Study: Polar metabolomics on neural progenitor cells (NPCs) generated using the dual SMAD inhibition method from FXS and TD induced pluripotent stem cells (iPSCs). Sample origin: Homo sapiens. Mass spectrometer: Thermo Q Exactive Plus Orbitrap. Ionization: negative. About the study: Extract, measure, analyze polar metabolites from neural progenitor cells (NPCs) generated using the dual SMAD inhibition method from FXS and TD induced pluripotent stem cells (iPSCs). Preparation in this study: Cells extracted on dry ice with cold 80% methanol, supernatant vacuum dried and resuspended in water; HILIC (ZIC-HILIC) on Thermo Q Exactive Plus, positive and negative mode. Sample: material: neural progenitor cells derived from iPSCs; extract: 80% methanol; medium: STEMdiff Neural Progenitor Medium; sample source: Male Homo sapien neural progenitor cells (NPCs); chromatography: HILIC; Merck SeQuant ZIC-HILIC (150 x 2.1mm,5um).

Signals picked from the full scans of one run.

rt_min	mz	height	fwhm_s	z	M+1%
0.18	117.019	1.7e5	6	-	-
0.42	117.020	3.0e5	6	-	-
0.49	117.019	3.9e5	4	-	-
0.49	134.046	1.8e5	13	-	-
0.59	85.003	2.1e5	17	-	-
0.61	75.007	8.6e5	45	-	-
0.61	117.020	5.1e5	7	-	-
0.61	109.051	1.2e5	13	-	-
0.61	215.068	1.2e5	23	-	-
0.64	106.036	2.6e5	14	-	-
0.64	106.043	2.2e5	14	-	-
0.64	182.056	1.4e5	20	-	-
0.64	195.052	1.4e5	10	-	-
0.64	197.057	1.2e5	42	-	-
0.71	76.987	3.4e5	16	-	-
0.71	100.998	2.6e5	14	-	-
0.71	106.044	2.3e5	10	-	-
0.71	134.046	2.1e5	39	-	-
0.71	115.029	1.7e5	26	-	-
0.71	122.054	1.6e5	17	-	-
0.71	134.059	1.5e5	14	-	-
0.71	174.030	1.4e5	52	-	-
0.71	142.061	1.4e5	10	-	-
0.71	154.025	1.4e5	6	-	-
0.71	149.071	1.4e5	27	-	-
0.71	192.088	1.3e5	14	-	-
0.71	189.089	1.3e5	19	-	-
0.71	163.069	1.3e5	16	-	-
0.71	201.041	1.2e5	69	-	-
0.71	176.065	1.2e5	66	-	-
0.73	117.019	4.3e5	7	-	-
0.73	192.077	1.3e5	27	-	-
0.73	216.052	1.3e5	26	-	-
0.73	166.025	1.2e5	26	-	-
0.73	129.029	1.2e5	9	-	-
0.73	131.060	1.1e5	22	-	-
0.85	80.010	1.4e5	62	-	-
0.95	117.020	4.2e5	10	-	-
0.95	146.046	1.8e5	32	-	-
0.95	220.084	1.7e5	11	-	-
